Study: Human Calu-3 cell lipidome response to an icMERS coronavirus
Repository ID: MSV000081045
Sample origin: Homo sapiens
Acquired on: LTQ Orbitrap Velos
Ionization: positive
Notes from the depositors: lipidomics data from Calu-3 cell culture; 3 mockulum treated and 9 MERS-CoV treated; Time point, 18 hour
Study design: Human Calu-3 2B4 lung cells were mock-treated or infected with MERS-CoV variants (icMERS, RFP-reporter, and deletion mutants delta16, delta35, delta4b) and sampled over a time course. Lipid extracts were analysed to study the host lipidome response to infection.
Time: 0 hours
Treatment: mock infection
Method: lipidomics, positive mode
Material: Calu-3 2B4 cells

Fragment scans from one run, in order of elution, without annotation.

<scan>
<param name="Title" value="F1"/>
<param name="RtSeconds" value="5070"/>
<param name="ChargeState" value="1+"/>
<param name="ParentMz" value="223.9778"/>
<masses>95.1006 108.0120 115.9908 123.1297 124.1526 139.0703 163.0688 164.0207 165.2137 166.0963 181.0269 182.0044 182.9720 206.1593</masses>
<heights>10 7 17 26 14 9 36 100 14 12 9 25 25 63</heights>
</scan>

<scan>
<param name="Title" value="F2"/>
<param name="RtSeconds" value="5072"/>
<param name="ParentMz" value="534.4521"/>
<masses>122.8558 133.0852 243.9051 336.4080 365.2068 376.3961 388.8683 442.9367 506.0630 506.3492</masses>
<heights>81 88 100 86 78 78 84 89 87 87</heights>
</scan>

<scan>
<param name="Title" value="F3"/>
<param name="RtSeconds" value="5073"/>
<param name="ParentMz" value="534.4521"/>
<masses>268.1849 371.1501 449.2184 453.1556 473.6685 474.5745 475.3890 476.5391 491.2465 498.5117 499.4458 516.3859 517.4872 525.6118</masses>
<heights>13 15 21 16 19 30 12 15 14 18 14 100 45 32</heights>
</scan>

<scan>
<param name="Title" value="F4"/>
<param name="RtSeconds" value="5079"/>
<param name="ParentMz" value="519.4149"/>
<masses>316.1136 375.2960 384.2770 431.5062 434.1952 443.3671 445.3787 459.2960 460.1397 461.3836 462.3885 483.5604 501.5193 502.5179</masses>
<heights>7 7 8 12 9 13 10 32 10 38 9 10 100 31</heights>
</scan>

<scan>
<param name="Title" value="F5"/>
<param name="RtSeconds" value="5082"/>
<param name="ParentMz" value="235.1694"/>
<masses>137.0438 138.0094 151.1987 165.1150 175.0714 178.0740 179.2321 191.0937 192.9690 199.1918 217.1873 218.1302 219.1099</masses>
<heights>6 7 10 11 13 8 24 11 100 5 62 20 10</heights>
</scan>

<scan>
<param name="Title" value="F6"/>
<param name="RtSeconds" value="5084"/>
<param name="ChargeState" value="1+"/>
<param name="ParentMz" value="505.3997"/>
<masses>273.7600 332.0341 407.3857 417.4934 423.2705 445.3046 446.2664 447.1721 462.9826 486.9761 487.5936 488.5146 496.8038 497.5882</masses>
<heights>9 8 10 13 13 15 13 35 15 31 100 35 57 16</heights>
</scan>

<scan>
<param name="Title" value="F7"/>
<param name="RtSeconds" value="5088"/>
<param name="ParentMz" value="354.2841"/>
<masses>103.0044 175.0716 267.0834 294.2657 313.1067 336.3383 337.3136</masses>
<heights>100 50 5 6 5 38 40</heights>
</scan>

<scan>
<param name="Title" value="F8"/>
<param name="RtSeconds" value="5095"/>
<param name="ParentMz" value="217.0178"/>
<masses>111.0776 115.0963 121.1345 129.1069 132.9773 148.1599 155.1382 157.0468 157.8830 173.1209 175.1750 181.0710 183.0714 199.2264</masses>
<heights>22 13 8 15 4 4 100 77 18 95 18 20 12 75</heights>
</scan>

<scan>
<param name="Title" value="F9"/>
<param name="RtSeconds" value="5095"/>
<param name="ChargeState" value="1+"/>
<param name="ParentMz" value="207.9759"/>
<masses>98.0973 112.0930 138.0918 146.9850 151.1227 166.0865 170.9393 199.8137 207.9762</masses>
<heights>1 1 2 1 1 3 1 1 100</heights>
</scan>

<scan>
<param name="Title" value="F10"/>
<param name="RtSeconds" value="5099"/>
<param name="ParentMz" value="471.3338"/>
<masses>271.2995 309.2032 329.2942 330.3347 339.2807 383.4165 386.2228 389.1428 411.0737 412.1684 413.2776 435.4959 453.4175 454.4891</masses>
<heights>17 14 18 16 23 14 24 23 46 18 36 14 100 32</heights>
</scan>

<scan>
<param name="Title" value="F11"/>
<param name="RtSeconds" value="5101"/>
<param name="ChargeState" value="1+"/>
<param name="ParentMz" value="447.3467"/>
<masses>85.0583 99.0283 141.0718 148.9683 289.1578 307.2076 429.5151 431.2073</masses>
<heights>23 19 88 8 100 39 4 5</heights>
</scan>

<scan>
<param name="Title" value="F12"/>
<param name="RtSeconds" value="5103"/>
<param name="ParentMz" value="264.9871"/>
<masses>221.9927 222.9771 223.9783 224.9791 264.9872</masses>
<heights>5 100 80 23 83</heights>
</scan>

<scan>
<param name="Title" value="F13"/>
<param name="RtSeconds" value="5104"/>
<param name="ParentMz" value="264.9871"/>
<masses>123.0875 127.0267 163.2045 177.1129 181.1667 201.1990 204.0856 205.0867 207.1659 219.1982 222.2193 229.2840 247.2580 248.1460</masses>
<heights>13 8 7 10 7 9 7 6 26 7 6 15 100 14</heights>
</scan>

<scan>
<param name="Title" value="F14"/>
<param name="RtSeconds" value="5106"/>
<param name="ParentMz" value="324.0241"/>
<masses>178.9990 180.1357 238.9716 240.1989 264.0533 265.0186 266.1282 267.0150 281.1292 282.1589 296.2216 306.3333 307.3490 315.3220</masses>
<heights>8 13 15 7 82 71 30 7 10 14 12 100 26 6</heights>
</scan>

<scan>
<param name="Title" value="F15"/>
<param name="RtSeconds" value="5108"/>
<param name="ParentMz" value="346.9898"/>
<masses>235.1931 259.1600 265.0983 273.3205 284.0656 287.1318 288.0714 289.1975 291.2464 303.2952 305.2419 311.2708 329.2474 330.1022</masses>
<heights>13 17 21 22 12 27 18 40 17 14 21 20 100 24</heights>
</scan>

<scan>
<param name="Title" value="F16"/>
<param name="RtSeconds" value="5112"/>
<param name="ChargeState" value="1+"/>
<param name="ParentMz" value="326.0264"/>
<masses>238.1888 241.2471 248.3048 251.1800 265.9770 267.0266 280.2903 284.2051 291.2498 307.3636 308.2774 309.3137</masses>
<heights>4 6 7 4 100 28 5 6 7 11 40 18</heights>
</scan>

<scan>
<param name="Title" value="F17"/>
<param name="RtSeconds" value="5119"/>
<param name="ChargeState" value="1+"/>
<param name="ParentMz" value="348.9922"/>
<masses>99.9849 109.1009 124.1096 130.1649 184.8323 184.9849 271.0042 288.9823 331.8392</masses>
<heights>35 74 41 46 43 60 46 100 36</heights>
</scan>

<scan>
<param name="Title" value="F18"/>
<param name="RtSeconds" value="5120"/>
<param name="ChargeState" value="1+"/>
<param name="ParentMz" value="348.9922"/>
<masses>120.9662 123.0514 233.2175 243.2450 251.2475 261.2451 267.1006 289.1630 291.1355 303.1772 306.2814 307.0611 331.2740 332.2003</masses>
<heights>12 9 15 14 9 9 10 20 20 13 9 17 100 19</heights>
</scan>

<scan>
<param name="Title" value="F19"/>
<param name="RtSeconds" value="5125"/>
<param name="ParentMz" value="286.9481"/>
<masses>104.9261 171.0475 177.1316 189.2172 204.9540 224.2816 227.2648 228.0591 229.0570 243.1326 244.0157 244.9880 269.2067 270.2354</masses>
<heights>100 10 40 10 13 8 28 10 8 10 11 13 34 15</heights>
</scan>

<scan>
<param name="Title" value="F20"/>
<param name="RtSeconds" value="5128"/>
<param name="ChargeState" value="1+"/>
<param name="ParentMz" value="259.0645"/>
<masses>125.0067 157.0064 174.0664 175.1884 176.9804 189.1852 197.9594 203.2261 213.2201 215.1506 217.1067 223.2191 241.2073 242.1458</masses>
<heights>20 22 12 36 23 13 13 12 17 16 40 29 100 36</heights>
</scan>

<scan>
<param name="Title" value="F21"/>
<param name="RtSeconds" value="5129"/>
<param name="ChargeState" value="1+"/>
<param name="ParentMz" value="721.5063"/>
<masses>183.9898 397.3807 569.4247 576.9173 580.6397 615.0854 636.3782 661.5338 663.4614 685.7164 689.4926 702.6367 703.7314 704.8773</masses>
<heights>95 30 32 37 21 21 24 70 34 29 22 35 100 58</heights>
</scan>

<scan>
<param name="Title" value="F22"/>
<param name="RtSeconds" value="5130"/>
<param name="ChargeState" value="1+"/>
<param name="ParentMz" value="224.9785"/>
<masses>123.0916 124.1077 127.0294 137.0690 151.0668 163.0489 165.1875 179.1606 182.1526 183.2091 207.1899 208.2034</masses>
<heights>8 7 7 6 6 5 6 23 18 8 100 4</heights>
</scan>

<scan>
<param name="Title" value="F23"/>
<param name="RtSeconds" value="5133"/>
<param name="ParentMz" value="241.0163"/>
<masses>181.0331 181.9532 182.9740 195.1604 197.0326 199.0577 205.2599 223.1786 224.2172</masses>
<heights>100 70 13 11 5 8 10 64 7</heights>
</scan>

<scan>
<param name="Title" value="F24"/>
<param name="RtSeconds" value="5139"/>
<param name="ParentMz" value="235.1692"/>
<masses>133.0396 137.0865 165.0167 175.1778 177.1337 179.1702 189.1635 192.9694 206.2643 217.2016 218.1210</masses>
<heights>5 5 6 15 6 31 8 100 4 74 16</heights>
</scan>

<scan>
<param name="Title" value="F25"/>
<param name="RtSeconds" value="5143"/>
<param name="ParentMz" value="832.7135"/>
<masses>184.0072 184.9095 281.0647 355.1941 356.1851 576.3574 649.6519 747.7516 772.6982 773.6945 796.8632 815.0516 815.8262</masses>
<heights>100 8 11 15 13 10 5 4 10 15 7 19 18</heights>
</scan>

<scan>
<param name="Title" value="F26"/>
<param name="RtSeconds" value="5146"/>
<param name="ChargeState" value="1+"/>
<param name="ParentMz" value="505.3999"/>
<masses>303.1565 393.4279 399.3026 417.3894 423.1158 429.4485 445.3906 446.3937 447.3825 469.2922 475.3504 487.5088 488.5798 497.1382</masses>
<heights>9 10 9 19 15 9 57 8 42 8 15 100 45 50</heights>
</scan>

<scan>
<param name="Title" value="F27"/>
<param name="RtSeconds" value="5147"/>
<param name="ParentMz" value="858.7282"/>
<masses>183.9677 504.5223 574.1469 601.7681 771.8581 773.4253 795.7856 798.8276 799.6954 801.2194 815.5425 816.4897 840.6697 841.7203</masses>
<heights>100 6 4 6 4 5 4 9 6 10 6 5 12 11</heights>
</scan>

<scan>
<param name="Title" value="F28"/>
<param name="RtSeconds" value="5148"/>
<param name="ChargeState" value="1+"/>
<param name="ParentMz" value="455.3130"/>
<masses>265.0828 267.1028 315.2059 329.2548 367.2731 371.2415 373.1525 381.3092 395.1129 397.2192 411.8880 419.0963 437.3080 438.3672</masses>
<heights>12 13 13 17 15 14 26 14 71 21 16 12 100 32</heights>
</scan>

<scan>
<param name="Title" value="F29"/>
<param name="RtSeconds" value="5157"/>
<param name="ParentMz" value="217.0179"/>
<masses>80.0936 114.9625 154.9986 157.1387 173.0041 173.8123 175.1472 189.2093 199.1322</masses>
<heights>8 6 46 39 100 5 31 7 70</heights>
</scan>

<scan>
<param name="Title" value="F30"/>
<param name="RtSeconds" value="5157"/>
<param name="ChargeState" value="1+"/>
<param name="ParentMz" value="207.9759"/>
<masses>147.0671 166.0863 166.9435 183.1673 190.1231 205.1654 207.9760</masses>
<heights>1 5 2 1 2 1 100</heights>
</scan>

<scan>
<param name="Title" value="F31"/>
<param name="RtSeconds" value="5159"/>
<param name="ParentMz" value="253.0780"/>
<masses>137.1314 150.9027 167.1162 168.9672 181.0990 193.0666 194.1046 195.0821 197.2033 207.2502 211.1034 217.2351 235.2340 236.2289</masses>
<heights>4 6 5 11 4 68 6 10 7 10 100 15 79 14</heights>
</scan>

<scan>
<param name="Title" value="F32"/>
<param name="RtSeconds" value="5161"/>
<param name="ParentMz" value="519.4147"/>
<masses>269.1446 329.2806 357.2771 387.3045 459.3666 460.5328 461.3882 473.2094 477.5317 484.8773 501.4817 502.4515 510.8755 511.5759</masses>
<heights>10 9 9 8 32 14 32 10 12 9 100 22 27 12</heights>
</scan>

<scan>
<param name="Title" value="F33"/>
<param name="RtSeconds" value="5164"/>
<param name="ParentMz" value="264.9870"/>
<masses>221.9931 222.9770 223.9782 224.9791 264.9872</masses>
<heights>5 100 76 23 81</heights>
</scan>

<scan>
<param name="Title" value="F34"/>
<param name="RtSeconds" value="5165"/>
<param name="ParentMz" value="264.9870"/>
<masses>104.9371 149.0798 151.1377 172.1309 177.0505 181.0152 191.1609 204.9810 207.0729 218.9429 223.1111 229.0836 237.1581 247.1705</masses>
<heights>6 9 7 6 13 12 9 19 7 11 7 6 10 100</heights>
</scan>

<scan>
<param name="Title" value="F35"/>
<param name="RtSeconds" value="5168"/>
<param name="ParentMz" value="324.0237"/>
<masses>180.0470 181.1070 217.9377 239.0335 250.1164 251.2525 264.0785 264.9964 266.1641 267.1743 283.0195 305.3352 306.2037 307.1450</masses>
<heights>11 12 11 16 14 10 94 100 22 11 10 25 78 23</heights>
</scan>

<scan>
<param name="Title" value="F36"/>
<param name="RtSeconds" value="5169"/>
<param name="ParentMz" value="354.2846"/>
<masses>103.0561 175.0924 273.0425 279.2521 294.2827 318.3273 336.2818 337.2946</masses>
<heights>100 63 4 5 6 4 35 33</heights>
</scan>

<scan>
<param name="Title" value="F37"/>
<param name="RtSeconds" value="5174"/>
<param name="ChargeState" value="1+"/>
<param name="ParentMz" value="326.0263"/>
<masses>208.2497 244.2563 265.2591 266.0274 267.0682 268.2061 280.2371 284.3089 307.3787 308.2646 309.2724</masses>
<heights>5 4 8 100 35 6 5 5 15 39 12</heights>
</scan>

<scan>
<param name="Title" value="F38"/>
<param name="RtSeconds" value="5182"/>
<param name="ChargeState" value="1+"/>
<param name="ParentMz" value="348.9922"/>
<masses>123.0414 149.0098 221.0565 259.1841 267.0269 275.2349 289.0691 291.2108 307.1297 321.2261 330.3177 331.3484 332.3076 340.7989</masses>
<heights>11 12 11 8 15 14 12 20 10 17 9 100 20 13</heights>
</scan>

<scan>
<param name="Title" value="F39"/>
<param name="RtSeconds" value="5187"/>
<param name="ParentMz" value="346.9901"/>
<masses>107.0660 109.1317 174.1879 186.1333 187.0284 193.1621 198.7966 213.1740 221.1657 251.2823 264.1992 309.3195 313.3558 319.2608</masses>
<heights>39 38 41 29 31 71 29 37 45 59 56 29 40 100</heights>
</scan>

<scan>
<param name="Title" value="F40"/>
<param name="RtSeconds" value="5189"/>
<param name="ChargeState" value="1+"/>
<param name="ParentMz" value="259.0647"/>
<masses>83.1020 108.9856 135.0552 156.8121 171.1018 199.1162 201.1467 203.1772 217.1199 217.9969 223.0803 240.2513 241.1206 242.1801</masses>
<heights>8 11 15 15 13 14 9 22 57 9 8 12 100 68</heights>
</scan>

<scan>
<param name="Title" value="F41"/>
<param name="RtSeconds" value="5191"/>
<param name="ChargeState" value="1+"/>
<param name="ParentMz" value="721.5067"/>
<masses>184.0012 557.4517 563.2113 636.9803 639.3465 640.0714 658.5643 661.4023 663.3420 679.8913 685.6630 702.8573 703.7214 704.6578</masses>
<heights>86 26 26 31 38 17 17 57 22 17 22 19 100 45</heights>
</scan>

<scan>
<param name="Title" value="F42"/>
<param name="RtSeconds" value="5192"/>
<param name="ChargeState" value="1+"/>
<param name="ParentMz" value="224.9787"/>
<masses>137.1160 137.8521 141.1150 163.1833 164.0438 165.2103 167.1550 179.1973 182.2343 183.1456 184.1880 189.1667 197.1792 207.1922</masses>
<heights>14 6 9 12 7 11 7 28 12 24 8 20 10 100</heights>
</scan>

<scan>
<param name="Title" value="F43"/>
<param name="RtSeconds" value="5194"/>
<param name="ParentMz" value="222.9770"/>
<masses>109.1002 123.0334 149.0664 151.1773 153.0496 159.0793 163.0431 165.1835 179.1394 181.0574 182.0717 195.1498 205.1686 207.1042</masses>
<heights>16 19 22 10 14 10 20 12 17 35 20 11 100 19</heights>
</scan>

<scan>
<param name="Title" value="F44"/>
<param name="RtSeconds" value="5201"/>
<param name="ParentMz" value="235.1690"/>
<masses>123.1004 138.1070 175.1951 177.0703 192.9968 193.8220 199.2401 217.1987 218.2118</masses>
<heights>7 7 19 12 100 7 4 54 11</heights>
</scan>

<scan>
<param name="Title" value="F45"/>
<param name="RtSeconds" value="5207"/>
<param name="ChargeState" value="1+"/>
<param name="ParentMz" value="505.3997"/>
<masses>319.2585 417.4857 424.0457 431.4005 433.3690 445.3302 446.3289 447.3718 469.1512 477.5737 483.7076 487.4144 488.3225 496.9745</masses>
<heights>7 11 6 6 6 32 6 22 11 8 7 100 35 45</heights>
</scan>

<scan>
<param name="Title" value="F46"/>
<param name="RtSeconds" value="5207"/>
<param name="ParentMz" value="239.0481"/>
<masses>116.9679 117.9712 138.0004 138.9840 156.0109 162.0005 179.0270 180.0111 180.9950 182.1539 195.0367 196.0396 197.0407 221.2022</masses>
<heights>34 12 66 5 7 29 100 5 49 17 10 40 85 6</heights>
</scan>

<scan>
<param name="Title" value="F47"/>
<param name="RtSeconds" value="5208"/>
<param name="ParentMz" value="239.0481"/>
<masses>133.1020 177.1312 179.0057 181.1150 193.2028 196.0975 197.0190 203.2391 221.2501</masses>
<heights>6 6 100 9 7 15 41 5 44</heights>
</scan>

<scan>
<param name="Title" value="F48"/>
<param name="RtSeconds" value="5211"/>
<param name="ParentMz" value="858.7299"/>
<masses>184.0192 384.3807 602.6826 686.7267 798.7068 799.7621 840.0475 840.9518 850.3108</masses>
<heights>100 5 6 6 7 5 5 15 4</heights>
</scan>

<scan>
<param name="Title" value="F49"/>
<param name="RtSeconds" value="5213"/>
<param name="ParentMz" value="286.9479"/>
<masses>104.9921 177.0677</masses>
<heights>100 28</heights>
</scan>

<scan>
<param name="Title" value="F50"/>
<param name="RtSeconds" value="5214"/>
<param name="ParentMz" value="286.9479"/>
<masses>104.9737 129.1065 195.0523 205.0626 213.1620 215.0660 223.0916 227.0986 228.1586 229.0872 244.0615 245.1720 268.3104 269.2148</masses>
<heights>100 6 6 15 7 12 5 7 13 23 5 9 14 23</heights>
</scan>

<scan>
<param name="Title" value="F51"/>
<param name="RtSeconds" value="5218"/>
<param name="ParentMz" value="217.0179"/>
<masses>85.0179 114.0750 155.0279 157.0557 157.9557 171.0387 173.0258 174.8872 182.0261 183.1639 199.0980</masses>
<heights>5 5 59 66 22 9 74 20 5 11 100</heights>
</scan>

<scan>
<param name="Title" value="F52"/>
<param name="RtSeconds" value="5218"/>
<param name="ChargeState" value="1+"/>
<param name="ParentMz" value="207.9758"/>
<masses>120.9538 146.9636 148.1121 151.1218 163.1244 166.0869 190.1209 190.1602 207.9761</masses>
<heights>1 1 2 2 1 4 2 2 100</heights>
</scan>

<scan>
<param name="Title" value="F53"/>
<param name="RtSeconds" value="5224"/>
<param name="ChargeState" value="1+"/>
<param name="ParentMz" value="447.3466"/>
<masses>85.0371 99.0411 141.0677 148.9686 289.1191 307.1972 431.2595</masses>
<heights>20 17 75 6 100 30 4</heights>
</scan>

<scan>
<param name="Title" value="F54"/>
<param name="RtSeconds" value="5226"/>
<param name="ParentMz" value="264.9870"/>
<masses>221.9927 222.9770 223.9782 224.9790 264.9873</masses>
<heights>6 100 79 22 83</heights>
</scan>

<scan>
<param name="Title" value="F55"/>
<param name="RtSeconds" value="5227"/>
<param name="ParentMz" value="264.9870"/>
<masses>109.0860 121.0436 123.0294 149.0813 151.1340 153.1330 195.1514 205.1414 219.2784 223.2156 229.2698 237.0288 247.2836 248.2260</masses>
<heights>7 9 5 13 10 8 9 13 13 11 8 6 100 7</heights>
</scan>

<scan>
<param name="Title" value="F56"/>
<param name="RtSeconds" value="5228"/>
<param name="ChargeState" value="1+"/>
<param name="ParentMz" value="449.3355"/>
<masses>99.0252 141.1047 142.0739 290.2327 291.2299 307.2867 308.2311 389.2130 390.3665 391.2936 413.2693 414.3170 431.5037 432.3838</masses>
<heights>15 35 33 39 34 14 13 43 19 15 12 9 100 18</heights>
</scan>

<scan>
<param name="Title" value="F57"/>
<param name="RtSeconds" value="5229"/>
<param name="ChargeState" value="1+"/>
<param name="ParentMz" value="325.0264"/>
<masses>137.0729 179.0739 180.9147 193.0533 237.1134 251.1243 263.7626 265.0270 265.9564 267.0459 269.1212 289.2538 307.2176 308.0522</masses>
<heights>11 12 8 12 14 18 10 89 53 27 11 20 100 7</heights>
</scan>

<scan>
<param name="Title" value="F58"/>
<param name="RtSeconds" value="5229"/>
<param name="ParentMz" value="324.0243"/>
<masses>222.9768 264.0032 264.9872</masses>
<heights>21 45 100</heights>
</scan>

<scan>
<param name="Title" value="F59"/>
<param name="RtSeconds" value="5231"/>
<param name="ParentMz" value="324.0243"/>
<masses>180.0567 239.0609 261.1866 263.9623 265.0191 266.0147 267.1589 281.1160 282.0461 287.3534 288.1604 305.3433 306.2263 307.1826</masses>
<heights>11 12 16 89 62 27 11 14 15 13 12 18 100 43</heights>
</scan>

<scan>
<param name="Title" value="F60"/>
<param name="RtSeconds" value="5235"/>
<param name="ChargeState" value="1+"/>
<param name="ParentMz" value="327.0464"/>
<masses>98.9840 133.0861 174.9925 197.0788 216.9895 223.9947 224.9789 233.0359 249.9739 266.0054 266.9843 267.0074 267.9922 294.0883</masses>
<heights>63 6 13 8 10 69 92 14 29 9 100 65 21 7</heights>
</scan>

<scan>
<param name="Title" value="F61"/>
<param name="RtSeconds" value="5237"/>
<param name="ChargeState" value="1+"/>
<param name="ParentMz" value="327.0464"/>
<masses>137.0955 151.1730 175.0364 177.2173 197.1518 237.1531 245.1203 251.1154 253.2350 267.0413 283.2268 284.2032 309.3347 310.2767</masses>
<heights>8 9 7 11 15 9 15 72 15 100 17 9 28 20</heights>
</scan>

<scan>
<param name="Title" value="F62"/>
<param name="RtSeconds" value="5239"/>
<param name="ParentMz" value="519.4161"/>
<masses>419.5044 431.2760 437.1314 443.4367 445.3803 459.4295 461.4113 462.2264 473.4716 483.5903 491.5539 500.9468 501.5732 511.1171</masses>
<heights>15 16 19 12 18 41 48 12 23 13 12 9 100 33</heights>
</scan>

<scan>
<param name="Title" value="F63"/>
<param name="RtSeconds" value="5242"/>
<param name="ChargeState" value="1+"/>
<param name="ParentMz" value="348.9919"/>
<masses>95.0851 115.0064 184.9881 207.9606 215.9174 288.9806 331.2231 331.2523</masses>
<heights>74 67 82 96 61 100 76 59</heights>
</scan>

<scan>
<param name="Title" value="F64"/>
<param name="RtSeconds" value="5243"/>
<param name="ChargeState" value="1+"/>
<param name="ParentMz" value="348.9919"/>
<masses>167.0221 178.0878 195.1487 208.9814 251.2065 261.2148 267.0164 289.1041 291.1365 307.2307 321.3590 330.2606 331.3941 332.2363</masses>
<heights>7 7 10 8 11 9 21 33 20 10 9 13 100 16</heights>
</scan>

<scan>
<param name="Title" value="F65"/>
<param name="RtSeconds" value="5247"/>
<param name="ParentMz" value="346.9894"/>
<masses>80.9084 161.0911 185.0141 186.9540 265.0046 277.3271 287.0595 289.2431 303.2184 304.9330 311.2119 319.2265 329.2580 330.2979</masses>
<heights>13 15 14 12 30 9 30 32 15 8 9 29 100 33</heights>
</scan>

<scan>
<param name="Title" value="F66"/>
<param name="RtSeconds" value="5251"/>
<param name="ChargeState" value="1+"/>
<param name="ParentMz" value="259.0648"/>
<masses>121.1123 157.1191 179.0954 185.1106 198.0354 199.2365 201.0955 203.1196 213.1347 215.1949 217.0053 224.2312 241.2209 242.2712</masses>
<heights>25 35 26 37 27 41 35 40 36 24 85 42 100 100</heights>
</scan>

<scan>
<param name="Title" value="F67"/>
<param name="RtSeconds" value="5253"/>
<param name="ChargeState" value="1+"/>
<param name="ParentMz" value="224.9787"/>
<masses>111.1179 133.0767 141.0443 151.1653 161.0042 165.0934 166.0947 167.0155 179.1893 182.1748 183.1604 184.0810 207.1081 208.0953</masses>
<heights>6 5 8 10 4 16 4 7 24 6 19 7 100 17</heights>
</scan>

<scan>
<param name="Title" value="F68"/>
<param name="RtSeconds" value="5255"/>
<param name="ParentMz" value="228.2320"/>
<masses>89.1049 114.0708 128.1169 139.1255 139.9952 151.0935 167.0898 168.0813 169.2119 170.0536 183.1495 193.2240 210.1332 211.1794</masses>
<heights>9 10 46 7 12 7 21 28 13 33 10 10 100 43</heights>
</scan>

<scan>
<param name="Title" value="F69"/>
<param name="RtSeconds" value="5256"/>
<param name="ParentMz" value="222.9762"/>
<masses>113.0773 137.1157 140.1634 149.0994 151.1970 153.0552 163.0500 165.1367 177.1448 179.0600 181.1214 181.9235 195.1221 205.1440</masses>
<heights>9 8 7 7 8 7 30 11 7 18 6 24 10 100</heights>
</scan>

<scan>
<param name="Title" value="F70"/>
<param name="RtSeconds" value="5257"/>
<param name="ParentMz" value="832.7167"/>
<masses>183.9452 185.0101 280.9881 281.9641 355.1025 674.7600 692.1925 695.4291 744.5697 772.6064 773.6154 774.6758 814.8312 815.6782</masses>
<heights>100 6 8 8 23 6 5 5 5 7 24 19 17 22</heights>
</scan>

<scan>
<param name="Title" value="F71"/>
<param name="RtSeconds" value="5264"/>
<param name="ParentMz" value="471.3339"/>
<masses>172.1297 270.0986 271.1867 330.1835 339.2126 383.1701 387.1485 389.0665 397.3056 411.2496 413.2320 427.2316 453.4253 454.4394</masses>
<heights>15 20 32 20 17 18 29 26 13 54 38 19 100 29</heights>
</scan>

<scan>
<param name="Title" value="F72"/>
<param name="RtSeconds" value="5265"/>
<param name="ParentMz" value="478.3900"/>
<masses>392.3615 393.1443 397.0417 405.4136 418.3388 419.2559 420.2867 422.4261 434.1960 435.2303 436.2026 460.4273 461.4578 469.2877</masses>
<heights>12 12 19 12 23 28 35 9 19 9 12 100 64 14</heights>
</scan>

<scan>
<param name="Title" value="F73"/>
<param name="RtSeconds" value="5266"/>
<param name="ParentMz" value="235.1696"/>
<masses>109.0733 138.1429 161.1327 172.1638 175.0730 176.1205 177.1388 179.0952 189.1209 193.0251 194.1160 217.1316</masses>
<heights>5 5 8 4 8 5 10 12 12 100 7 50</heights>
</scan>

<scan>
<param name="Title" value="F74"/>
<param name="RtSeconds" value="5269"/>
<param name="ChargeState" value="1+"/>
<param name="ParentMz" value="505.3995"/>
<masses>281.2857 319.2254 361.3133 365.1671 421.1507 423.1686 445.3626 446.2309 447.2917 459.5273 487.4928 488.4834 497.1118 499.4810</masses>
<heights>5 7 5 8 7 7 22 6 16 7 100 24 33 8</heights>
</scan>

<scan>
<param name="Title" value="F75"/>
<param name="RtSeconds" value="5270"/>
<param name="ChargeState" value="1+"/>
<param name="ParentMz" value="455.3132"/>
<masses>251.1480 253.1599 315.1360 323.2289 329.2218 371.1307 373.1536 374.1146 377.2863 383.2033 395.2989 397.3100 437.3358 438.4154</masses>
<heights>10 7 10 14 20 34 32 10 9 10 38 19 100 16</heights>
</scan>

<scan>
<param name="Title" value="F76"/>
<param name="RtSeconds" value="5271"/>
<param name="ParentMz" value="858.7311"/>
<masses>183.9639 594.5222 771.4250 799.1014 800.7302 823.9633 841.1483 845.3324</masses>
<heights>100 5 6 4 8 4 14 4</heights>
</scan>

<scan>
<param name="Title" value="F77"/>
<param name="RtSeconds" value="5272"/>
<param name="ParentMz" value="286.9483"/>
<masses>104.9921 177.0676</masses>
<heights>100 33</heights>
</scan>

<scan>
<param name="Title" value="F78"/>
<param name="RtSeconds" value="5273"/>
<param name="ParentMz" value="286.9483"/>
<masses>104.8802 139.0939 149.0119 205.0351 227.1579 228.0460 229.1404 245.0572 251.2188 255.2019 259.2590 268.1563 269.1298 270.1783</masses>
<heights>100 11 7 26 26 11 13 14 16 9 27 8 45 16</heights>
</scan>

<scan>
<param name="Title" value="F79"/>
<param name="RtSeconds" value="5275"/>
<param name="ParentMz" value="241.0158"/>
<masses>125.0494 180.9908 181.9570 183.0444 195.2233 197.2181 199.1059 205.2495 223.1462 224.0115</masses>
<heights>6 100 64 9 10 7 6 16 64 5</heights>
</scan>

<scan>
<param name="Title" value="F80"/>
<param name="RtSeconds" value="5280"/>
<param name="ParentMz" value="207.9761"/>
<masses>108.0508 117.0406 150.0102 166.0855 166.9289 187.0938 190.1217 202.8385 207.9761</masses>
<heights>1 1 1 4 1 1 2 1 100</heights>
</scan>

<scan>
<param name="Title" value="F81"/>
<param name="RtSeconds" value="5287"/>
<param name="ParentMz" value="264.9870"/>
<masses>221.9931 222.9769 223.9781 224.9789 264.9871</masses>
<heights>5 100 79 22 82</heights>
</scan>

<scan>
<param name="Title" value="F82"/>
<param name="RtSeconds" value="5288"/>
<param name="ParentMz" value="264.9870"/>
<masses>151.0596 165.1788 167.1793 177.1017 193.1741 205.1193 207.1709 222.2013 223.1959 229.0858 237.1886 246.2607 247.1176 248.0843</masses>
<heights>9 6 5 5 9 9 16 5 5 8 9 6 100 16</heights>
</scan>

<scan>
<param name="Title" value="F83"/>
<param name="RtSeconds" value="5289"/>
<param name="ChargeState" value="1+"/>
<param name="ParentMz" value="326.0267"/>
<masses>169.0390 183.1479 197.1772 208.1366 227.2256 238.1298 266.0433 267.0928 268.1762 280.2856 285.2335 307.3702 308.2492 309.3251</masses>
<heights>4 6 5 4 5 5 100 57 6 5 8 15 35 16</heights>
</scan>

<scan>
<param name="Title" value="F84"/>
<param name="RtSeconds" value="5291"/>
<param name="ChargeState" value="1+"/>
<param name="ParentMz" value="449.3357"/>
<masses>85.0335 99.0496 141.0557 142.1034 289.2818 290.2099 291.1868 309.1957 361.4174 389.2591 407.3583 413.4203 431.3087 432.4866</masses>
<heights>14 10 36 29 29 23 54 18 10 37 10 10 100 24</heights>
</scan>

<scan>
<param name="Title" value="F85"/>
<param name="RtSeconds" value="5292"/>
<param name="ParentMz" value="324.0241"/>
<masses>180.0824 197.0883 239.1671 247.0845 251.2444 264.0822 264.9876 266.0624 277.2336 281.2218 282.1842 305.2209 306.2743 307.1985</masses>
<heights>23 10 9 13 9 100 71 19 13 16 10 50 62 35</heights>
</scan>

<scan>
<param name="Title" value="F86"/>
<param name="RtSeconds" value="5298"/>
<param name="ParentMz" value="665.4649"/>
<masses>248.8911 336.1392 352.3942 440.2089 441.2066 495.2714 496.2689 497.2717 552.3316 553.3348 608.2642 609.3970 646.7176 647.7334</masses>
<heights>5 6 31 14 16 8 64 100 26 52 5 12 12 7</heights>
</scan>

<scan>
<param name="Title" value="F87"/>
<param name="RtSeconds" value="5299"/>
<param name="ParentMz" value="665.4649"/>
<masses>552.3973 553.4254 608.5625 609.4689 646.7918 647.5619</masses>
<heights>4 10 27 100 4 17</heights>
</scan>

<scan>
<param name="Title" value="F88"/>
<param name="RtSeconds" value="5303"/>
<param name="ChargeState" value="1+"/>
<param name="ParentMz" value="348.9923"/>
<masses>153.0903 175.0634 184.9383 189.0186 194.9639 211.2285 243.1643 265.1448 289.2731 291.0890 307.2117 331.2934 332.2629 340.9229</masses>
<heights>5 8 7 5 14 6 5 9 14 10 6 100 6 9</heights>
</scan>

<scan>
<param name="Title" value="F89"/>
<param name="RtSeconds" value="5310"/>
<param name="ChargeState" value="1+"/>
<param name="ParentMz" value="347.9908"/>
<masses>84.0947 165.0969 178.0587 186.9538 203.1657 208.9429 263.1603 290.1666 306.6673 313.3724 324.9422 329.3902 330.2559 331.3049</masses>
<heights>37 34 46 42 49 40 44 92 50 43 70 51 100 89</heights>
</scan>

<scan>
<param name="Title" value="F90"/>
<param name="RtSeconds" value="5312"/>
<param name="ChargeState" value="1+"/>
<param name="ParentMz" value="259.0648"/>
<masses>137.0519 156.9998 173.1901 177.1769 196.1373 198.1125 199.1712 203.1042 216.0869 217.1654 218.1060 224.2633 241.2194 242.2016</masses>
<heights>11 14 10 13 17 10 31 10 12 63 11 11 100 22</heights>
</scan>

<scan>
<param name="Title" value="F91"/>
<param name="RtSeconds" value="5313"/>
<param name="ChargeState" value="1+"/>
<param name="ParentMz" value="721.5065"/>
<masses>184.0506 415.3758 485.2888 595.3230 636.3344 643.6501 659.9417 661.6570 662.4348 663.6102 685.7542 703.1429 703.9482 704.8456</masses>
<heights>76 27 43 26 27 26 31 97 28 31 93 84 100 27</heights>
</scan>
